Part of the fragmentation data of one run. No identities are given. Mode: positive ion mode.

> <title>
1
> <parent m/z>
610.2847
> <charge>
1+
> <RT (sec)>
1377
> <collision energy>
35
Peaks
448.249[100]
397.266[95]
398.273[25]
449.245[23]
577.332[22]
195.145[14]
436.139[13]
368.089[12]
365.248[12]
578.302[9]
236.237[8]
592.211[4]
366.294[3]
434.223[3]
//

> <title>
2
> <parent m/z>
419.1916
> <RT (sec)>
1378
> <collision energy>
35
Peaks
396.002[100]
382.241[52]
407.944[50]
407.177[47]
373.894[31]
288.157[22]
378.260[20]
400.949[18]
403.684[17]
367.802[13]
409.906[13]
389.262[12]
241.171[9]
326.277[9]
//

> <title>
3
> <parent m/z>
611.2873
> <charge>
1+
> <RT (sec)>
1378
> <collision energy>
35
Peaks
398.182[100]
449.226[97]
448.255[47]
397.204[45]
578.193[35]
450.298[19]
399.224[16]
195.122[13]
437.208[13]
366.219[11]
369.206[11]
579.323[9]
196.107[7]
436.289[6]
//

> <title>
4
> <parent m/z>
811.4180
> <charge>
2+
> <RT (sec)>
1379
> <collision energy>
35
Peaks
736.591[100]
680.110[38]
788.143[23]
737.521[18]
1164.603[17]
666.073[14]
722.713[11]
1165.620[11]
680.994[10]
793.604[8]
1065.509[7]
1066.574[6]
1221.542[6]
801.758[5]
//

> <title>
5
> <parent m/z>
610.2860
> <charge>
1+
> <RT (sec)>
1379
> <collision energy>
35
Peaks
397.216[100]
448.235[97]
398.227[25]
449.222[24]
577.286[23]
195.108[14]
436.113[14]
365.245[12]
578.273[11]
368.188[10]
236.209[6]
366.213[5]
437.224[4]
592.231[3]
//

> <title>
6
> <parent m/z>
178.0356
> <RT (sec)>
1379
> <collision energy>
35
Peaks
146.018[100]
156.918[41]
159.958[36]
165.874[18]
169.027[16]
145.108[14]
121.029[7]
150.020[7]
136.914[6]
105.054[6]
136.082[5]
147.956[4]
133.094[3]
107.043[3]
//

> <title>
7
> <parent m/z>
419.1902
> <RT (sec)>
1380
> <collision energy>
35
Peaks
378.066[100]
400.992[63]
403.927[52]
410.702[38]
396.248[32]
257.168[31]
408.107[28]
375.116[23]
239.071[22]
402.747[16]
390.473[14]
329.019[13]
299.005[12]
244.292[12]
//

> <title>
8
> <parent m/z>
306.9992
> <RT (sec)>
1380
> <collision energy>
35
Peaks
265.937[100]
289.258[35]
263.062[31]
278.887[29]
291.992[21]
298.720[16]
261.020[16]
223.036[14]
249.179[14]
244.036[13]
279.969[12]
291.074[11]
130.082[10]
270.076[9]
//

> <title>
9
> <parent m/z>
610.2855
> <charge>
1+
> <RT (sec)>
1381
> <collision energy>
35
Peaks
397.261[100]
448.206[99]
577.315[27]
398.284[25]
449.225[25]
195.075[15]
368.143[13]
436.213[13]
365.231[11]
578.309[10]
236.241[7]
366.312[3]
592.301[3]
369.205[3]
//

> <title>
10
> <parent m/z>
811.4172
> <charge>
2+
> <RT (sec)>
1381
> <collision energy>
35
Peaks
736.601[100]
680.089[46]
737.559[15]
1164.557[14]
666.049[13]
722.639[13]
788.514[12]
1165.526[8]
793.195[7]
680.961[7]
1221.600[7]
787.802[7]
1065.495[7]
801.711[5]
//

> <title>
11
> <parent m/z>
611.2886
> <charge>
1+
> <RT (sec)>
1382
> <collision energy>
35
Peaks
398.307[100]
449.223[99]
397.324[48]
448.239[41]
578.270[36]
450.240[16]
399.348[14]
195.060[14]
437.237[13]
366.270[12]
369.186[11]
436.248[8]
236.164[7]
579.300[7]
//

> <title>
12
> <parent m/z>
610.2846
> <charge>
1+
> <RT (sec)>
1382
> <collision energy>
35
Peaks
448.117[100]
397.233[96]
398.247[26]
449.194[25]
577.256[22]
195.114[15]
436.200[12]
368.194[12]
365.370[11]
578.318[11]
236.155[8]
366.304[4]
174.211[3]
434.276[3]
//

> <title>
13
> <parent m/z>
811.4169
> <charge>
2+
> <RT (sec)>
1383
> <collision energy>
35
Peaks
737.060[100]
736.327[86]
680.080[69]
788.120[29]
1164.536[27]
666.076[17]
1165.574[15]
722.592[14]
681.020[14]
1221.499[11]
793.098[10]
727.833[9]
1065.494[8]
801.773[8]
//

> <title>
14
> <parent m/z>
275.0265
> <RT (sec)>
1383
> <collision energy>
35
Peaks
210.759[100]
137.109[29]
147.037[10]
257.114[2]
//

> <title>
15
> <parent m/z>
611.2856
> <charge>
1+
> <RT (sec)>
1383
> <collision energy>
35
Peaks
398.222[100]
449.239[94]
448.206[43]
397.207[42]
578.233[35]
450.297[21]
399.165[16]
195.125[13]
437.242[13]
366.217[10]
369.208[10]
579.255[7]
436.259[7]
196.119[6]
//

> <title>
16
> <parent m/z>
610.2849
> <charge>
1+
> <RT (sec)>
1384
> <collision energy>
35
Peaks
448.216[100]
397.240[92]
398.229[26]
449.217[26]
577.269[23]
436.138[16]
195.188[13]
368.122[12]
365.248[11]
578.221[9]
236.165[8]
366.310[4]
592.278[4]
174.150[3]
//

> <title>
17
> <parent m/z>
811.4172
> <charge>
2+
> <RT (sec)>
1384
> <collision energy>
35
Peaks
736.399[100]
737.078[90]
679.853[53]
680.590[43]
788.176[30]
1164.543[23]
722.630[19]
1165.499[16]
793.191[13]
665.859[12]
801.763[11]
666.572[10]
1065.527[10]
1221.557[10]
//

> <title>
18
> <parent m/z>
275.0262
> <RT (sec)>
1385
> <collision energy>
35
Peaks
210.947[100]
137.060[37]
210.255[15]
147.022[12]
257.004[8]
206.854[6]
246.889[6]
205.086[4]
229.148[3]
216.948[3]
233.096[3]
215.184[2]
//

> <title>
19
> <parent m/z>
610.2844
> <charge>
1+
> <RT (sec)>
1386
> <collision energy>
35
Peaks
448.228[100]
397.201[95]
398.305[29]
449.236[28]
577.330[23]
195.156[14]
436.331[11]
365.202[11]
578.381[10]
368.180[9]
236.210[7]
366.202[5]
369.251[4]
434.194[4]
//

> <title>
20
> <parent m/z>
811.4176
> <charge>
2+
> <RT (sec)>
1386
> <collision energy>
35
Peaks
736.581[100]
680.073[49]
737.565[18]
788.147[17]
1164.520[17]
665.996[12]
681.070[9]
1165.555[9]
722.386[8]
1221.593[8]
801.850[7]
793.229[7]
723.185[7]
1065.472[6]
//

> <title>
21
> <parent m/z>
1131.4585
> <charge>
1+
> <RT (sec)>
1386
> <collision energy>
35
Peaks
1113.688[100]
1045.108[90]
644.955[90]
721.520[88]
1081.165[79]
860.652[73]
937.515[71]
789.530[67]
919.332[58]
969.503[53]
726.441[52]
757.204[51]
1059.594[47]
882.543[43]
//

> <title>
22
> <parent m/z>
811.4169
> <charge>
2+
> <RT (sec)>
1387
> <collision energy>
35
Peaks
736.605[100]
680.072[48]
737.501[19]
1164.500[15]
788.573[13]
722.640[12]
1165.556[11]
680.992[9]
787.852[8]
1065.509[8]
1221.555[7]
665.772[7]
793.242[6]
801.780[6]
//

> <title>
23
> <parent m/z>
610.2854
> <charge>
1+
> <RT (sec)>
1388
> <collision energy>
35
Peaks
448.211[100]
397.231[97]
398.214[26]
449.315[24]
577.299[22]
195.045[15]
436.169[12]
368.184[11]
365.254[11]
578.311[9]
236.193[7]
592.296[4]
366.243[3]
434.159[3]
//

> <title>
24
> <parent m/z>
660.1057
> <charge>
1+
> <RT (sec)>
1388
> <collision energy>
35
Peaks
530.964[100]
219.180[16]
584.962[13]
428.037[10]
348.127[4]
255.187[4]
202.202[2]
//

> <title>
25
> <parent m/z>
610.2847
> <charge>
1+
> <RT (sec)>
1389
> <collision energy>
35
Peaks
448.221[100]
397.240[97]
398.223[29]
449.316[25]
577.287[24]
195.069[14]
436.180[12]
368.155[11]
365.214[10]
578.320[8]
236.186[7]
366.250[4]
437.101[3]
174.155[3]
//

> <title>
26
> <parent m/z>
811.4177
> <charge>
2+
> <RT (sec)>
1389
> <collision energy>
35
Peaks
736.612[100]
680.544[28]
679.863[27]
737.554[16]
1164.568[15]
722.664[12]
788.596[11]
787.901[11]
1165.597[9]
666.558[8]
1065.441[7]
793.232[6]
801.758[5]
1221.518[5]
//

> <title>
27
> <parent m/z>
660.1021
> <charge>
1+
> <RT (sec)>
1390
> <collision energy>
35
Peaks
530.990[100]
219.183[16]
428.018[10]
585.072[9]
348.252[6]
255.118[4]
642.013[2]
//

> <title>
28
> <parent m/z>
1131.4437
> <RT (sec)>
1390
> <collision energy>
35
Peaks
789.132[100]
807.047[56]
1026.581[39]
1085.693[37]
969.521[35]
1112.954[27]
829.799[25]
645.230[20]
1081.076[19]
725.818[18]
892.847[18]
814.237[17]
951.153[16]
741.176[15]
//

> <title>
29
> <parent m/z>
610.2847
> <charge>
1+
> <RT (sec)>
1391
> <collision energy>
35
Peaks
448.183[100]
397.237[100]
398.244[25]
449.231[24]
577.297[23]
195.064[15]
436.219[14]
365.269[13]
368.134[10]
578.325[8]
236.220[6]
366.238[4]
591.337[4]
369.132[3]
//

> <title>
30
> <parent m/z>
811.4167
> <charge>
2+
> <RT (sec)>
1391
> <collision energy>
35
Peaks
736.610[100]
679.862[30]
680.588[26]
1164.562[17]
737.564[15]
722.613[14]
788.590[13]
666.034[11]
1165.573[11]
787.781[9]
1065.544[8]
801.699[8]
793.206[7]
1221.555[6]
//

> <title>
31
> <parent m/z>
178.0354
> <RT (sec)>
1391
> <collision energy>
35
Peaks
146.069[100]
156.983[69]
165.938[28]
159.980[25]
88.105[17]
163.121[12]
137.071[11]
150.131[9]
144.959[8]
149.109[6]
122.057[3]
164.151[3]
148.068[2]
113.898[2]
//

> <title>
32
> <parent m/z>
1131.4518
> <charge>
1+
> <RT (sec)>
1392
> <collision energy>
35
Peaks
1099.458[100]
645.219[76]
969.158[58]
734.380[52]
775.431[46]
492.103[39]
900.307[37]
1048.930[35]
1115.126[30]
919.447[28]
460.322[23]
976.433[22]
1113.174[22]
1069.257[21]
//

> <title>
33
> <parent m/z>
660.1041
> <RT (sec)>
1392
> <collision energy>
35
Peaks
531.024[100]
219.049[15]
585.053[12]
428.001[11]
348.149[4]
255.038[3]
//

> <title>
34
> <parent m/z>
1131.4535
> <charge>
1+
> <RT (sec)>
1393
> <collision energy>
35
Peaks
645.117[100]
1104.707[71]
1099.231[68]
807.341[56]
757.016[48]
492.235[46]
613.299[40]
606.014[27]
1008.486[22]
969.313[20]
1032.162[19]
643.275[19]
968.607[19]
1041.501[17]
//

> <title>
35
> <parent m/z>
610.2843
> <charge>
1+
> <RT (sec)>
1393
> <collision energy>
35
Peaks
448.175[100]
397.257[99]
577.211[23]
398.366[22]
449.176[22]
195.084[15]
436.056[13]
368.146[12]
365.255[11]
578.278[9]
236.157[5]
174.190[4]
366.250[3]
437.186[3]
//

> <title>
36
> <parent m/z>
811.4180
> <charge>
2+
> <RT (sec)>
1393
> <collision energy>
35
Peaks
737.063[100]
736.346[80]
680.131[72]
788.140[28]
1164.554[21]
666.078[19]
1165.519[14]
681.124[14]
1065.452[12]
793.703[12]
723.037[11]
722.392[10]
1221.573[8]
1222.640[8]
//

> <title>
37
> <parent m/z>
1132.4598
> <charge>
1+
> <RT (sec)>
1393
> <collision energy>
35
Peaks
492.311[100]
1100.448[93]
969.180[73]
807.282[66]
493.337[61]
645.137[57]
970.276[33]
613.004[29]
937.865[27]
646.352[21]
757.335[20]
1082.132[19]
952.228[19]
327.230[19]
//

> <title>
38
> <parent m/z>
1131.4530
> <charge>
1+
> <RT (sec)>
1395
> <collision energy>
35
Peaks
492.319[100]
978.946[89]
613.184[83]
969.156[80]
807.088[65]
757.412[64]
1097.578[50]
645.319[42]
1098.870[42]
739.310[41]
1114.550[33]
919.253[29]
968.341[27]
951.215[26]
//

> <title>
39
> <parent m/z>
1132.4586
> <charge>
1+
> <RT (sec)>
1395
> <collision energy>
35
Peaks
1100.255[100]
1118.738[75]
646.004[74]
1088.556[53]
970.198[48]
645.212[48]
940.610[39]
937.234[30]
476.759[30]
920.626[27]
371.379[27]
1086.585[25]
597.424[23]
609.447[20]
//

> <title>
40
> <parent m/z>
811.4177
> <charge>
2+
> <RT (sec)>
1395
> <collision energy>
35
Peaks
736.583[100]
680.102[48]
737.525[18]
1164.562[17]
722.662[12]
787.830[12]
666.045[12]
1165.579[10]
681.214[10]
788.602[9]
1065.523[7]
1221.595[7]
801.756[7]
793.307[6]
//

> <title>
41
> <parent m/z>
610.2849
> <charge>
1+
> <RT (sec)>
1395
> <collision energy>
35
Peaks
397.286[100]
448.174[96]
577.258[25]
398.268[23]
449.213[23]
195.082[14]
365.238[13]
436.177[12]
368.159[10]
578.266[9]
236.235[8]
366.302[5]
592.274[4]
434.196[3]
//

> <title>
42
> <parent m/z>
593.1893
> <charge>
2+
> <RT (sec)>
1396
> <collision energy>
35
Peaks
512.123[100]
861.113[43]
699.180[36]
430.882[36]
511.423[26]
350.065[24]
503.139[14]
860.287[13]
523.701[10]
667.255[10]
495.849[7]
829.142[7]
577.096[6]
422.107[6]
//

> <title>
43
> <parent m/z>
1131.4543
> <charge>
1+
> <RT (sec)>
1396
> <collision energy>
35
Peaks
492.217[100]
969.136[51]
613.224[51]
1099.458[45]
951.461[35]
1081.542[30]
756.812[22]
1113.200[20]
807.230[19]
645.246[18]
960.477[17]
524.121[15]
782.267[12]
739.284[12]
//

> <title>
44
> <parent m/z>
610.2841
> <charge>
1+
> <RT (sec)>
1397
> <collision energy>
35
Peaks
448.156[100]
397.258[95]
398.293[25]
449.172[22]
577.280[21]
436.102[14]
195.126[13]
365.250[11]
368.228[9]
578.319[9]
236.120[7]
366.337[5]
592.272[4]
434.248[3]
//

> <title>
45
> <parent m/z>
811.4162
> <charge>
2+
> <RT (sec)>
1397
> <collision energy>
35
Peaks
736.993[100]
736.313[85]
680.062[78]
788.106[40]
1164.502[27]
987.434[19]
722.647[17]
681.103[16]
1165.514[16]
1065.522[13]
1221.562[12]
666.563[11]
665.813[11]
988.061[11]
//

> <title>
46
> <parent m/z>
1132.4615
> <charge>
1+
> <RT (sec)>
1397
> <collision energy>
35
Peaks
1100.337[100]
904.410[66]
1086.409[61]
492.332[58]
690.178[54]
830.850[51]
695.659[43]
892.280[35]
807.877[34]
493.300[33]
952.599[32]
809.571[31]
776.276[30]
1082.419[29]
//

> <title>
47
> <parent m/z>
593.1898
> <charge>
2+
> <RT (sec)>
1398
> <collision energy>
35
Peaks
511.963[100]
861.231[44]
349.985[33]
699.162[25]
431.176[22]
430.518[14]
502.986[13]
860.331[12]
523.590[8]
667.127[6]
512.840[6]
496.233[6]
859.287[6]
698.229[5]
//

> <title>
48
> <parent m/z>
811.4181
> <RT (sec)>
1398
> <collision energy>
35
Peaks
736.596[100]
680.508[32]
679.814[25]
737.498[25]
788.223[20]
666.083[15]
722.634[10]
799.135[8]
793.246[8]
802.156[6]
727.889[6]
794.167[5]
801.438[4]
667.017[3]
//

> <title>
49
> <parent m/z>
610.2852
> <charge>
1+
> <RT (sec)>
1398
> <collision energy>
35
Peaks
448.225[100]
397.211[95]
449.326[24]
577.299[24]
398.315[22]
436.129[15]
195.050[12]
365.239[11]
368.144[10]
578.270[8]
236.120[7]
592.317[3]
366.328[3]
434.194[3]
//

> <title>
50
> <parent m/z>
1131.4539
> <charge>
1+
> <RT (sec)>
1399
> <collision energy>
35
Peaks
1106.283[100]
1113.631[82]
969.394[78]
645.472[75]
537.348[67]
1081.190[60]
480.284[56]
1063.189[47]
1099.337[45]
789.098[45]
417.786[44]
964.665[43]
757.553[38]
492.317[37]
//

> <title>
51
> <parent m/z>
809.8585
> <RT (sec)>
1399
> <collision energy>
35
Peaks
736.343[100]
679.818[50]
665.815[14]
787.873[14]
722.434[13]
793.700[9]
798.405[9]
781.733[9]
792.650[7]
727.633[5]
757.904[4]
279.316[4]
308.199[3]
763.732[3]
//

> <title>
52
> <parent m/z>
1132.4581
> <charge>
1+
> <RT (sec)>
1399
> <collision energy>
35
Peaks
1099.841[100]
686.132[98]
491.492[66]
790.073[42]
969.396[40]
645.159[39]
1035.194[38]
796.181[37]
951.332[36]
1100.583[31]
952.539[31]
371.268[30]
1114.695[29]
389.263[28]
//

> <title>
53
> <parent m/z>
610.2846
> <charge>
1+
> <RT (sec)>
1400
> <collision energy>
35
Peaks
448.199[100]
397.228[88]
398.229[25]
449.233[23]
577.247[22]
195.095[14]
365.260[12]
436.203[11]
368.187[11]
578.235[9]
236.135[7]
366.194[5]
434.211[4]
174.106[3]
//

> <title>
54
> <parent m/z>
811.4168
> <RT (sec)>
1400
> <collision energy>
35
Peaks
737.065[100]
736.349[92]
679.849[46]
680.532[42]
788.094[32]
722.683[24]
666.096[20]
799.100[19]
793.134[12]
782.311[12]
789.082[7]
801.367[7]
738.017[7]
727.688[6]
//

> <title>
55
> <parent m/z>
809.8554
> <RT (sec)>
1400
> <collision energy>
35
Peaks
736.447[100]
679.850[60]
787.782[19]
722.479[17]
665.869[11]
781.760[11]
798.664[11]
793.183[10]
727.494[8]
279.312[7]
764.989[7]
780.758[6]
794.328[5]
791.793[4]
//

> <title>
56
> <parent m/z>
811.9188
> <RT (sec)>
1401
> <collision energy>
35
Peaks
736.799[100]
737.523[43]
680.241[41]
788.577[27]
681.062[19]
722.812[10]
802.166[8]
799.586[8]
666.400[7]
794.043[7]
723.572[6]
793.342[5]
727.810[4]
782.775[4]
//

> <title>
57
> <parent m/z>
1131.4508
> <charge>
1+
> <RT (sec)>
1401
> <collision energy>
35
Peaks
1099.197[100]
969.314[63]
1111.133[60]
1067.141[59]
975.683[48]
1081.347[35]
758.122[34]
951.065[29]
612.920[26]
890.357[24]
645.405[22]
492.173[22]
610.128[20]
761.446[20]
//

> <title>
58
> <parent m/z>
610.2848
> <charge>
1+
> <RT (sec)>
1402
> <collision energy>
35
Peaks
397.236[100]
448.219[97]
577.304[26]
398.237[25]
449.207[23]
195.043[15]
436.130[13]
365.211[11]
368.167[11]
578.413[10]
236.069[7]
366.189[5]
592.214[4]
174.188[4]
//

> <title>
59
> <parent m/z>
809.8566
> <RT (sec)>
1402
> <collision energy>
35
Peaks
736.466[100]
679.797[59]
798.541[16]
665.947[16]
788.022[15]
722.351[14]
794.377[9]
777.767[8]
781.752[7]
774.914[6]
791.785[6]
279.115[6]
764.879[5]
727.641[5]
//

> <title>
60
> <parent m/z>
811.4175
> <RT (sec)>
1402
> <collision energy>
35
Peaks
736.579[100]
680.053[51]
737.472[24]
788.079[18]
681.082[12]
722.352[11]
665.829[10]
799.042[10]
666.573[9]
723.157[7]
789.087[7]
793.112[7]
782.210[7]
794.124[6]
//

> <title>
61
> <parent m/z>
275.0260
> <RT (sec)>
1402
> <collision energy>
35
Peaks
210.785[100]
137.072[37]
147.065[9]
//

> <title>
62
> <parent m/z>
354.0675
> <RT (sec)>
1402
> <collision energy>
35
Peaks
337.938[100]
339.036[23]
335.282[5]
323.126[2]
//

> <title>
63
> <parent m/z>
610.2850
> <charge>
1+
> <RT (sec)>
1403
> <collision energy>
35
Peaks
397.201[100]
448.197[97]
577.294[24]
398.295[24]
449.177[22]
436.175[15]
195.059[15]
368.176[11]
365.225[11]
578.278[9]
236.177[8]
366.293[4]
437.203[4]
592.329[4]
//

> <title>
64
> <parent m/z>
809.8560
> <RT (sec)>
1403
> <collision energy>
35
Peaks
736.278[100]
679.842[56]
665.828[14]
787.931[13]
722.423[13]
793.150[9]
781.744[5]
727.533[5]
798.428[4]
279.118[4]
760.594[4]
308.189[4]
780.284[3]
764.917[3]
//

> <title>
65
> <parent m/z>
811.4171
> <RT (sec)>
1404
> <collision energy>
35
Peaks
736.561[100]
680.059[43]
737.506[25]
722.629[16]
788.005[15]
666.020[12]
793.622[9]
680.971[7]
788.991[6]
727.880[6]
801.687[6]
798.991[6]
782.576[4]
667.011[4]
//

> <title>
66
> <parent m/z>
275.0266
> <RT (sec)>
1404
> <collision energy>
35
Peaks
210.898[100]
137.072[43]
210.228[24]
146.994[14]
//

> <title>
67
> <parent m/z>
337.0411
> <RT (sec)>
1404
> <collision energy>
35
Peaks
320.891[100]
253.096[32]
123.019[24]
321.924[14]
319.043[12]
301.083[6]
322.919[4]
215.016[4]
143.998[4]
212.983[3]
318.345[3]
105.025[3]
273.073[3]
295.097[2]
//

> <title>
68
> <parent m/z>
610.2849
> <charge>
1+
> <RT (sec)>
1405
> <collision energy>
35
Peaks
448.204[100]
397.240[94]
398.250[26]
577.267[23]
449.235[23]
436.240[13]
195.065[13]
365.201[12]
368.131[10]
578.430[7]
236.100[7]
366.189[5]
592.305[3]
174.093[3]
//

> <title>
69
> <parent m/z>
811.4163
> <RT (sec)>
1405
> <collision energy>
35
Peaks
737.025[100]
736.322[85]
680.067[80]
788.105[26]
722.646[20]
681.031[16]
727.596[9]
666.484[9]
789.094[9]
794.015[8]
793.397[8]
665.749[7]
799.006[7]
801.934[6]
//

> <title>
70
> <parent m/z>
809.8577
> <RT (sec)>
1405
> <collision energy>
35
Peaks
736.320[100]
679.825[54]
787.889[18]
722.402[16]
665.803[10]
793.004[7]
781.663[7]
727.495[5]
760.642[5]
279.270[4]
798.743[4]
308.281[4]
456.260[2]
780.456[2]
//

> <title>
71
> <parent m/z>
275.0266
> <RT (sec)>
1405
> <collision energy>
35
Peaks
210.820[100]
137.061[41]
147.066[10]
//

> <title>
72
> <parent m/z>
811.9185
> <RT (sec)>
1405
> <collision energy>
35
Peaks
736.984[100]
680.281[34]
788.542[18]
681.018[13]
723.083[13]
666.213[9]
738.040[8]
793.827[8]
802.161[6]
799.419[4]
727.997[4]
666.967[3]
728.937[3]
789.487[2]
//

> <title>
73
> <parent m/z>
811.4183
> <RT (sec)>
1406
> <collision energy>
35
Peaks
736.567[100]
680.068[53]
737.480[22]
788.100[20]
722.678[14]
681.101[9]
665.839[9]
793.142[9]
801.730[8]
666.456[7]
799.067[6]
789.118[6]
727.862[6]
794.095[6]
//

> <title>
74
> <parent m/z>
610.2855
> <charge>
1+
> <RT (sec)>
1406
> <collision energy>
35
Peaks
448.243[100]
397.228[98]
398.245[25]
577.292[24]
449.222[24]
436.221[15]
195.124[12]
365.223[10]
368.214[9]
578.366[8]
236.243[7]
366.199[5]
592.337[4]
369.313[3]
//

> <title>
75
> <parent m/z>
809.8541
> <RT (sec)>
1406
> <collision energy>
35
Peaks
736.311[100]
679.780[60]
787.938[20]
665.840[16]
722.466[15]
792.705[9]
793.374[5]
727.556[4]
671.142[3]
680.538[3]
798.570[3]
308.171[2]
780.268[2]
//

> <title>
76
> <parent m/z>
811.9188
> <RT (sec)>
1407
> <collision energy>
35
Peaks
736.876[100]
680.303[46]
737.553[31]
788.388[18]
723.032[16]
681.216[15]
666.309[11]
793.673[9]
789.106[9]
802.279[9]
728.085[7]
794.462[4]
666.931[3]
308.207[2]
//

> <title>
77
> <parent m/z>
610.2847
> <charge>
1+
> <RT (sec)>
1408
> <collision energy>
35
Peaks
448.212[100]
397.252[99]
449.190[27]
398.354[25]
577.293[25]
436.127[17]
195.112[15]
365.199[13]
368.212[10]
578.357[10]
236.235[7]
437.165[3]
592.294[3]
434.341[3]
//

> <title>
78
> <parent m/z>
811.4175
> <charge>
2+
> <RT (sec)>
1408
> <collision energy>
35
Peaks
736.345[100]
737.068[72]
680.073[63]
788.054[30]
1164.552[23]
722.674[19]
666.013[17]
1165.577[15]
681.031[14]
793.518[13]
987.594[11]
801.977[11]
1042.699[9]
1065.432[9]
//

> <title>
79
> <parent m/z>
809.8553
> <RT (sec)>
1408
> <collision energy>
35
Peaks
736.292[100]
679.805[54]
787.909[21]
665.783[19]
722.440[18]
793.133[10]
727.551[10]
308.217[4]
671.159[4]
798.605[3]
680.528[3]
781.789[3]
439.303[2]
421.151[2]
//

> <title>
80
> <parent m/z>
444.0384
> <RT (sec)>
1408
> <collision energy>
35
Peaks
339.005[100]
314.940[15]
210.073[2]
//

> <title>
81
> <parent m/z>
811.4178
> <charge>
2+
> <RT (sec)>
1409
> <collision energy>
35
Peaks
736.574[100]
680.111[47]
737.593[20]
788.195[19]
1164.570[17]
1165.562[10]
681.010[9]
722.405[8]
1065.436[8]
666.502[8]
793.537[7]
665.773[7]
1221.583[6]
987.672[6]
//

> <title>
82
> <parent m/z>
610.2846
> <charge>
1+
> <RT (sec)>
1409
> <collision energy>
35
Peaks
448.242[100]
397.231[89]
398.309[27]
449.245[24]
577.290[22]
436.142[15]
365.202[14]
195.080[14]
368.136[12]
578.325[12]
236.165[7]
592.260[4]
437.104[4]
366.199[4]
//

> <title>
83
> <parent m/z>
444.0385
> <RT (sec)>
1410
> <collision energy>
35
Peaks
339.140[100]
314.910[16]
//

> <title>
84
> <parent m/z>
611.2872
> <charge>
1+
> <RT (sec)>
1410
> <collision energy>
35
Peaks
449.212[100]
398.241[95]
448.190[45]
397.213[40]
578.191[32]
450.225[18]
437.203[15]
195.167[14]
399.222[14]
366.269[12]
579.357[8]
369.276[8]
368.248[7]
436.170[6]
//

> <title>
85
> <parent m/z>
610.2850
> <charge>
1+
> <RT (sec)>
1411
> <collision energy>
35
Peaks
448.178[100]
397.284[98]
449.285[28]
577.274[25]
398.345[24]
195.051[14]
365.240[12]
436.272[12]
368.193[10]
578.355[7]
236.137[6]
366.239[5]
435.669[4]
174.156[3]
//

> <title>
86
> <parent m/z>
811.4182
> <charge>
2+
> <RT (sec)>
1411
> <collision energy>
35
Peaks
736.570[100]
680.083[49]
737.485[19]
788.127[17]
1164.530[16]
666.123[14]
722.605[14]
1165.518[10]
793.155[10]
681.007[8]
1221.566[7]
801.747[6]
1065.577[6]
727.853[6]
//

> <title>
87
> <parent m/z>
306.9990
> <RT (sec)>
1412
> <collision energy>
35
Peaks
265.944[100]
145.103[9]
157.017[6]
205.181[6]
289.246[6]
283.069[4]
261.176[4]
184.128[3]
172.941[3]
130.078[3]
283.749[3]
262.805[3]
259.114[2]
279.858[2]
//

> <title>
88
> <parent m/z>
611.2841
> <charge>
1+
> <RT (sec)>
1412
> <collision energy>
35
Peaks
398.234[100]
449.161[99]
397.244[43]
448.143[42]
578.296[25]
450.226[23]
399.216[20]
195.136[13]
437.163[13]
366.193[11]
369.320[10]
579.344[9]
436.163[8]
368.262[7]
//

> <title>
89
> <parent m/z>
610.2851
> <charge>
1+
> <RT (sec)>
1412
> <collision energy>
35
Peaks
448.222[100]
397.269[93]
449.209[28]
398.266[27]
577.305[24]
195.058[15]
368.162[11]
365.234[11]
436.161[11]
578.368[8]
236.231[7]
366.261[5]
437.241[4]
591.252[3]
//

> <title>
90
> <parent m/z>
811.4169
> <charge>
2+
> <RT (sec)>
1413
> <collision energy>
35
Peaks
736.605[100]
680.126[46]
788.150[19]
737.578[19]
1164.548[16]
666.025[13]
722.662[11]
680.998[10]
1165.608[10]
793.237[9]
1065.470[9]
728.027[7]
1221.617[6]
801.712[5]
//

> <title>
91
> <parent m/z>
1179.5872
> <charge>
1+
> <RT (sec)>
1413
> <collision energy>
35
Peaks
1161.471[100]
1157.084[72]
1071.210[62]
1097.834[53]
1160.446[31]
910.768[31]
947.064[27]
1150.144[24]
808.182[24]
1065.245[14]
675.341[13]
1099.362[11]
1081.947[10]
614.659[9]
//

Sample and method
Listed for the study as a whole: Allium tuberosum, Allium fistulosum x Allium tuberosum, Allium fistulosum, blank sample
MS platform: LTQ-FT (Thermo Fisher Scientific)
Sample: tissue: leaf; cultivar: Nakamidori; organism: Allium fistulosum x Allium tuberosum
Project: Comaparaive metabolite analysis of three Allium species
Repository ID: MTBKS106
